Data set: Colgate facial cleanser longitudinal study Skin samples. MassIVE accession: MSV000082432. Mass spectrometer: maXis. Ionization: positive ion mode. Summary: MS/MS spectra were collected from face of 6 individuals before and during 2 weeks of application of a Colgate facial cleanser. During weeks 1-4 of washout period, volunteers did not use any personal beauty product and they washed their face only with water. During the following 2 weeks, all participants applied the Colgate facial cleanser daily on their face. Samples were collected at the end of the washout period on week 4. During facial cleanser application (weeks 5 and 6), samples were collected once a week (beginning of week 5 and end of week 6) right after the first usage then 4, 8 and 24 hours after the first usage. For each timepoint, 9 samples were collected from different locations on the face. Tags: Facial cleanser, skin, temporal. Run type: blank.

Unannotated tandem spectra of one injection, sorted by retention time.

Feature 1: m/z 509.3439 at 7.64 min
          MZ     I(rel) %
     509.343          100
     507.338           16
     313.276           11
     193.120           10
     321.203           10
     197.071           10
     196.076            8
     211.135            8
     209.161            8
     225.115            8
     129.067            8
     179.107            7
     197.087            7
     194.162            7

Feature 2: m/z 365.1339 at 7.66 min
          MZ     I(rel) %
     365.137          100
     363.252           23
     179.175           15
     127.039           13
     277.251           12
     363.154           12
     254.182           11
     265.251           11
      97.030           10
     181.106            8
     237.109            8
     261.266            8
     323.190            8
     293.251            6

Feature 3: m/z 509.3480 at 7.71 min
          MZ     I(rel) %
     509.345          100
     507.372           23
     507.326           14
     201.161           13
     195.139           12
     211.131           11
     449.334           10
     281.248           10
     506.356           10
     203.176           10
     265.193            9
     299.246            9
     161.140            9
     163.157            9

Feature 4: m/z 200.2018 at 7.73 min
          MZ     I(rel) %
     200.199          100
      99.041            4

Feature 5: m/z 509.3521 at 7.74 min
          MZ     I(rel) %
     509.349          100
     507.377           73
     449.347           69
     319.230           53
     227.130           34
     243.148           33
      99.046           32
     155.140           31
     123.083           31
     121.033           30
     183.100           28
     208.154           28
     282.176           27
     409.330           27

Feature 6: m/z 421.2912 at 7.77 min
          MZ     I(rel) %
     295.164          100
     133.102           97
     199.107           88
     383.324           71
     299.239           69
     391.328           69
     404.242           69
     321.150           67
     191.178           64
     203.177           64
     376.184           64
     403.346           64
      87.045           63
     277.247           63

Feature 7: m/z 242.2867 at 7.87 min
          MZ     I(rel) %
     242.288          100
     165.086           11
     179.138            8
     183.092            5

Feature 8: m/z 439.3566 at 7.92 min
          MZ     I(rel) %
     439.362          100
     437.335           39
     213.167           38
     393.354           36
     123.117           34
     203.171           22
     157.086           19
     269.247           19
      95.085           19
     235.176           19
     327.238           18
     437.208           18
     424.378           18
     119.083           18

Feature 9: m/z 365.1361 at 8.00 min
          MZ     I(rel) %
     365.140          100
     137.093           18
     190.129           18
     305.241           18
     161.130           17
     262.190           14
     213.155           14
     363.246            9
     363.274            5

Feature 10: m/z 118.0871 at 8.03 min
          MZ     I(rel) %
     118.084          100
     118.120           29

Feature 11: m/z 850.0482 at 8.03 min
          MZ     I(rel) %
     808.001          100
     850.045           58
     808.998           24
     675.979           14
     847.541           14
     419.327           12
     847.595           10
     209.152           10
     583.979            9
     299.937            8
     521.249            8
     192.117            8
     706.458            8
     848.519            8

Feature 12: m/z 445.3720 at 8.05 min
          MZ     I(rel) %
     445.370          100
     268.274           44
     409.359           40
     293.222           27
     427.356           26
     205.198           24
     443.343           24
      85.024           23
     205.160           23
     145.103           21
     209.131           21
     239.229           21
     179.145           21
     443.015           21

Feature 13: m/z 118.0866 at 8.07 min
          MZ     I(rel) %
     118.086          100
      80.938           22

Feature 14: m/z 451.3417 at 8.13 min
          MZ     I(rel) %
     449.320          100
     451.336           53
      95.086           12
     182.149           12
      95.051           10
     175.115            8
     183.114            8
     203.177            8
     195.109            7
     229.198            6
     303.217            6
     191.111            6
     389.264            5
     210.189            5

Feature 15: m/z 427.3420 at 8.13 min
          MZ     I(rel) %
     427.346          100
     409.338           43
     425.322           24
     173.096           20
     182.110           19
     125.059           17
     255.205           17
     187.137           17
     162.905           16
     267.264           16
     136.121           15
     425.210           15
     110.105           15
     203.186           15

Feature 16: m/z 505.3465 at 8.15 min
          MZ     I(rel) %
     505.349          100
     503.309            2
     474.369            2
     175.118            1
     202.171            1
     461.373            1
      95.048            1
     149.131            1
      93.061            1
     227.176            1
     123.079            1
     502.337            1
     163.078            1
     205.150            1

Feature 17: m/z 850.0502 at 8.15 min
          MZ     I(rel) %
     808.000          100
     809.000           37
     850.058           21
     847.586           14
     675.988            9
     227.926            9
     505.351            9
     319.938            8
     655.976            7
     563.987            7
     329.969            7
     235.164            7
     175.994            6
     221.123            5

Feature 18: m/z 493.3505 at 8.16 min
          MZ     I(rel) %
     493.352          100
     491.377           29
     405.302           18
     123.119           16
     168.109           14
     179.117           12
     491.280           11
     235.132           11
     476.319           10
      93.066           10
     269.232           10
     490.367           10
     101.056            9
     183.113            9

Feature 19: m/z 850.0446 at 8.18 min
          MZ     I(rel) %
     807.997          100
     850.055           43
     808.994           27
     847.575           17
     505.348           14
     675.974           10
     655.977           10
     324.183            8
     233.175            8
     543.966            7
     471.954            7
     359.944            7
     189.115            7
     234.125            6

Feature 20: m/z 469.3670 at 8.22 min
          MZ     I(rel) %
     467.373          100
     137.130           81
     173.133           80
     409.347           80
     190.165           72
     247.170           70
     193.117           64
     191.180           64
     125.059           58
     214.152           57
     365.256           55
     237.114           53
     161.133           52
     195.094           49

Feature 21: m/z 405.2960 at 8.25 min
          MZ     I(rel) %
     405.297          100
     149.058           14
      95.084            7
     205.207            6
     171.133            5
     177.172            5
     403.282            5
     202.167            4
     247.167            4
     279.233            3
     237.014            3
     223.908            2

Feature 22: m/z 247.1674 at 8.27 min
          MZ     I(rel) %
     124.086          100
     206.140           18
     201.132           15
     153.102           13
     165.110           13
     125.089           11

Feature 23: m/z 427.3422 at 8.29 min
          MZ     I(rel) %
     143.070          100
     125.060           92
     427.347           53
     267.269           34
      97.064           32
     409.333           30
     111.118           14
     126.063           14
      95.083           11
     425.372           11
     268.271            9
     189.166            7
     425.343            7
     205.199            6

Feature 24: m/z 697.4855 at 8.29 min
          MZ     I(rel) %
     227.126          100
     509.387           61
     415.225           38
     125.096           32
     679.481           32
     416.235           30
     397.226           30
     491.371           29
     695.465           25
     661.465           24
     401.229           22
     228.129           18
     351.213           17
     423.234           16

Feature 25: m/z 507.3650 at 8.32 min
          MZ     I(rel) %
     507.367          100
     207.102           23
     165.090           18
     505.380           11
     217.159           10
     173.095            8
     195.101            8
     133.103            8
     401.493            8
     111.074            8
     337.109            8
     505.433            8
     301.261            8
     225.113            7

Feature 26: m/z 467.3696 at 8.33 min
          MZ     I(rel) %
     239.241          100
     411.340           85
      95.049           85
     331.232           80
     337.180           63
     169.090           62
     309.160           62
     109.108           62
     193.119           62
     171.141           61
     183.104           58
     353.341           58
     375.211           57
     143.080           54

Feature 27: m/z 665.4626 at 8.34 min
          MZ     I(rel) %
     665.467          100
     663.482           15
     227.127           14
     409.222           11
     505.352            8
     251.124            7
     477.360            7
     225.108            6
     167.109            5
     662.455            5
     243.127            5
     552.428            5
     651.492            5
     211.091            5

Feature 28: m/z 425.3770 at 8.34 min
          MZ     I(rel) %
     425.383          100
     271.239           53
     135.117           49
     295.294           49
     330.285           47
     107.086           45
     259.237           45
     155.109           41
     137.099           38
      95.086           35
     232.219           32
      96.084           32
     222.188           32
     297.212           32

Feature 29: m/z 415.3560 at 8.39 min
          MZ     I(rel) %
     415.360          100
     209.158           16
     397.346           13
     398.349           10
     252.133           10
     331.249            9
      76.041            9
     379.341            8
     109.100            8
     245.175            8
     413.332            7
     184.072            7
     413.292            7
     239.121            7

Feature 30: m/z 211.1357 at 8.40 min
          MZ     I(rel) %
     211.134          100
     193.123           90
      99.042           34
     157.114           18
     176.119           16
     175.109           16
     131.070           13
     129.053           13
     195.099           13
     103.864            5
     133.967            5

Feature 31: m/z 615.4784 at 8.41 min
          MZ     I(rel) %
     455.374          100
     359.237           86
     597.474           55
     313.274           50
     615.479           35
     285.208           30
     360.255           22
     456.365           22
     427.359           18
     613.402           16
     217.139           16
     313.129           16
     613.453           15
     314.281           14

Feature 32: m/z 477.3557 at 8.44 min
          MZ     I(rel) %
     477.354          100
     109.069            3
     218.130            3
     177.123            3
      99.045            3
     243.141            3
     255.190            3
     211.107            3
     129.051            3
     461.353            2
     248.162            2
     387.287            2
     227.164            2
     334.285            2

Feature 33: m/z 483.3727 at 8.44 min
          MZ     I(rel) %
     211.133          100
     193.128           38
      95.051           32
      99.041           31
      91.052           21
     157.105           19
     247.216           18
     469.395           18
     464.358           18
     481.363           18
     177.132           16
     226.124           16
     175.110           16
     127.077           15

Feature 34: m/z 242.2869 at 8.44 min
          MZ     I(rel) %
     242.286          100
     185.133           12
     226.176            6
     183.104            6
     213.264            2

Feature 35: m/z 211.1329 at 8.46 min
          MZ     I(rel) %
     211.130          100
     193.120           63
      99.045           41
     125.058           37
     129.053           35
     150.063           33
     113.056           29
     101.057           25
     195.119           24
     101.070           21
     175.117           19

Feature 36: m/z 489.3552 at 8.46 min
          MZ     I(rel) %
     233.116          100
     489.352           86
     235.127           17
     189.090           12
     207.105           12
     267.276           11
     160.120           10
     234.122            9
     161.105            9
     487.387            9
     351.172            8
     145.098            7
     417.245            7
     127.080            7

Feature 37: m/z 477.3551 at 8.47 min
          MZ     I(rel) %
     477.351          100
     475.342           24
     474.319           19
     418.247           16
     239.116           16
     219.146           14
     121.064           14
     224.159           13
     193.122           12
     475.427           12
     203.133           12
     306.131           12
     209.123           12
     195.069           12

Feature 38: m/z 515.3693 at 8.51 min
          MZ     I(rel) %
     515.370          100
     261.149           67
     233.117           63
     113.062           30
     183.148           18
     117.043           18
     209.114           17
     395.360           17
     426.356           15
     165.130           14
     479.406           14
     280.901           14
     203.148           14
     249.155           14

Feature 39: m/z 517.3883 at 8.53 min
          MZ     I(rel) %
     517.384          100
     233.121           25
     515.368           21
     261.141           15
     245.147           11
     218.197           10
     215.136            9
     137.095            9
     235.125            8
     205.115            7
     433.389            7
     398.338            7
     217.124            6
     263.117            6

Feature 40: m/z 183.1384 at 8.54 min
          MZ     I(rel) %
     183.139          100
     165.128           53
     119.085           21
     139.108           20
     109.068           18
     166.131           18
     121.100            8

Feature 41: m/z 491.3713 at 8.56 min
          MZ     I(rel) %
     491.367          100
     235.132           44
     189.090           29
     489.359           20
     209.118           19
     488.385           18
     237.148           13
     195.140           12
     201.128           12
      85.069           12
     321.203           11
     173.100           11
     241.219           11
     489.246           11

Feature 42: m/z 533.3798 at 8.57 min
          MZ     I(rel) %
     533.379          100
     531.366           12
     179.108            6
     453.367            5
     282.278            4
     225.110            4
     259.173            3
     412.390            3
     165.126            3
     115.094            3
      95.048            3
     279.158            3
     267.275            3
     135.117            3

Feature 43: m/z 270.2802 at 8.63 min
          MZ     I(rel) %
     270.282          100
     233.146            7
     228.213            3

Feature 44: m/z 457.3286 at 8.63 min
          MZ     I(rel) %
     455.380          100
     201.085           91
      93.069           78
     437.363           75
     177.165           71
     145.110           50
     317.284           46
     393.345           46
     323.340           43
     183.138           42
     295.159           40
     438.376           40
     112.086           39
     283.216           39

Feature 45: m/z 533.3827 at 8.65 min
          MZ     I(rel) %
     533.381          100
     531.373           13
     299.297            4
     165.123            3
     193.120            3
     247.132            3
     280.197            3
     125.056            3
     151.111            3
     182.111            2
     275.174            2
     531.423            2
      93.066            2
     205.122            2

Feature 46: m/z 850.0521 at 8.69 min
          MZ     I(rel) %
     807.999          100
     850.050           44
     847.575           11
     808.975           11
     675.982            9
     809.029            8
     299.929            6
     185.133            6
     227.930            6
     515.357            5
     320.912            5
     563.982            5
     233.175            5
     543.953            4

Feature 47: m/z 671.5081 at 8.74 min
          MZ     I(rel) %
     387.242          100
     369.231           71
     511.400           62
     125.095           46
     417.226           45
     227.134           45
     669.443           44
     483.408           41
     653.506           40
     370.228           34
     171.103           32
     412.373           32
     124.086           31
     481.404           29

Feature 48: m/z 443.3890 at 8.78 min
          MZ     I(rel) %
     425.375          100
     443.393           68
     177.166           40
     161.136           36
     217.190           34
     149.134           31
     441.342           25
     204.183           24
     195.128           22
     359.027           21
      95.084           21
     215.176           20
     357.311           20
     169.127           19

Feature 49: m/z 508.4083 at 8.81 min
          MZ     I(rel) %
     193.124          100
     195.140           52
     235.172           36
     506.394           31
     179.105           28
     493.430           24
     111.081           21
     175.117           21
     505.369           21
     214.155           19
     191.100           18
     291.204           18
      81.065           18
     210.047           18

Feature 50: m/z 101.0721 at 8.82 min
          MZ     I(rel) %
     101.070          100
     100.079           60
     101.112           15

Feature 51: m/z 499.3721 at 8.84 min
          MZ     I(rel) %
     499.367          100
     243.137           40
     497.361           35
     129.078           18
     127.107           18
     193.117           16
     289.184           15
     215.105           15
     204.152           14
     314.161           14
     127.077           14
     243.172           14
     442.360           13
     137.094           13

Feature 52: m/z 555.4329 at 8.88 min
          MZ     I(rel) %
     211.134          100
     193.121           38
      99.044           31
     297.207           14
     175.108           12
     113.066           12
     176.117           11
      93.070           11
     552.436           11
     167.107           11
     301.179           11
     209.119           10
     189.091           10
     145.092           10

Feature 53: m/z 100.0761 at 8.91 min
          MZ     I(rel) %
     100.075          100
      98.986           17

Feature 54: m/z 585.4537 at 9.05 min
          MZ     I(rel) %
     411.362          100
     412.363           30
     397.345           13
     398.351            7
     124.088            5
     583.462            3

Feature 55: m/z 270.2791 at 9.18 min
          MZ     I(rel) %
     270.275          100
     109.064           12
     251.165           10
     211.087            9
     171.041            3

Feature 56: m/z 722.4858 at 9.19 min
          MZ     I(rel) %
     663.453          100
     664.449           45
     495.264           33
     551.325           31
     607.385           26
     439.203           24
     327.079           23
     608.391           16
     665.459           12
     552.338           11
     440.204           10
     383.152           10
     496.267            8
     251.043            7

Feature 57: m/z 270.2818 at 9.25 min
          MZ     I(rel) %
     270.280          100
     251.216           15
     106.071           13
     233.164           11
     177.088            9
     268.265            7
     200.108            6
     175.109            5

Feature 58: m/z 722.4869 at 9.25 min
          MZ     I(rel) %
     663.451          100
     495.267           57
     664.456           52
     439.202           41
     607.392           33
     551.325           21
     383.146           21
     496.273           13
     327.079           13
     608.396           12
     552.328           11
     328.082           10
     665.460           10
     440.211           10

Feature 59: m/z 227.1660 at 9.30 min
          MZ     I(rel) %
     122.106          100
     142.099           89
     227.169           82
     209.135           64
     127.094           59

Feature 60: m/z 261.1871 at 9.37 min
          MZ     I(rel) %
     244.200          100
     204.110           98
     169.093           93

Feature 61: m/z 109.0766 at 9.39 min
          MZ     I(rel) %
     109.075          100
      98.948           16

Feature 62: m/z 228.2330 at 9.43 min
          MZ     I(rel) %
     228.231          100
     127.115           17

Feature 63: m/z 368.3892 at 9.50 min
          MZ     I(rel) %
     368.385          100
     115.076           32
     102.090           21
     251.154           13
     179.140           11
     197.129           10
     334.234            9
     349.232            8
     153.164            7
     366.375            5

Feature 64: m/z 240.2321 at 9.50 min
          MZ     I(rel) %
     157.114          100
     137.092           62
     109.103           58

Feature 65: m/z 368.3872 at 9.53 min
          MZ     I(rel) %
      97.067          100
     118.096           82
     267.070           72
     243.175           69
     269.239           60
     366.238           50
     175.132           39

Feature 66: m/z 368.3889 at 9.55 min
          MZ     I(rel) %
     368.386          100
     183.141           11
     175.135           11
     219.176           11
     259.038           10
     216.139            9
     191.111            5
     269.144            4
     143.117            3

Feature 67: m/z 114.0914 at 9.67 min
          MZ     I(rel) %
     114.091          100
      79.052           10

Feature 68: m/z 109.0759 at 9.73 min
          MZ     I(rel) %
     109.077          100
      82.065           36

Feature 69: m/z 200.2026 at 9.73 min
          MZ     I(rel) %
     200.204          100
     171.074           10
     116.110            9
     156.981            8
     135.076            7

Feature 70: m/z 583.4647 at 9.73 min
          MZ     I(rel) %
     189.114          100
     581.472           99
     413.375           90
     395.364           81
     411.361           76
     583.467           67
     396.368           50
     173.132           31
     280.261           24
     263.254           21
     565.553           21
     119.090           20
     113.058           20
     195.143           18

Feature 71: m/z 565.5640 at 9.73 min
          MZ     I(rel) %
     282.276          100
     310.311           94
     283.284           22
     311.311           20
     299.305           18
     309.324           18
     563.495           11
     284.308           11
     281.286           11
     145.100           10
     300.312            9
     433.365            9
     481.162            9
     251.161            9

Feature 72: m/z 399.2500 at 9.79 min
          MZ     I(rel) %
     299.163          100
     399.245           93
      95.084           43
     131.087           30
     169.085           27
     213.120           23
     136.117           20
     325.178           16
     355.205           12
     143.006           12
     311.166           10
     209.147            8
     208.180            6

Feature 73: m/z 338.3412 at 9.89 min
          MZ     I(rel) %
     338.338          100
     189.165           35
     233.118           31
     319.279           30
     277.201           29
     310.193           24
     181.126           23
     293.216           16

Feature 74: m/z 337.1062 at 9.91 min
          MZ     I(rel) %
     337.104          100
     335.192           32
     114.094           22
      81.066           19
     135.119           19
     149.134           18
     169.048           18
     253.170           17
     177.132           16
     319.251           16
     321.175           14
     293.225           13
     212.201           11

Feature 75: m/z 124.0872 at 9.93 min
          MZ     I(rel) %
     124.087          100
     105.955            3

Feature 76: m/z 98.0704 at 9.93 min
          MZ     I(rel) %
      98.070          100
      80.937           12

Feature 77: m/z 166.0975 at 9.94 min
          MZ     I(rel) %
     166.099          100
     124.087           19
     142.961           13
     125.095           12

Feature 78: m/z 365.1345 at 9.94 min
          MZ     I(rel) %
     309.089          100
     268.065           90
     226.952           50
     158.966           16
     323.116           16
     187.094           16
     299.194           15
     267.054           14
     186.996           13
     325.105           13
     229.022           12
     266.079           12
     265.047           12
     322.117           12

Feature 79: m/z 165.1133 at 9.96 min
          MZ     I(rel) %
     165.115          100
     119.977           28
     123.073           12
     125.081           11
     137.097           11
     137.992            7

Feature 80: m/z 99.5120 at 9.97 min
          MZ     I(rel) %
      97.013          100
      88.004           68
      92.948           48
      97.953           36
      90.948           22
      97.039            9
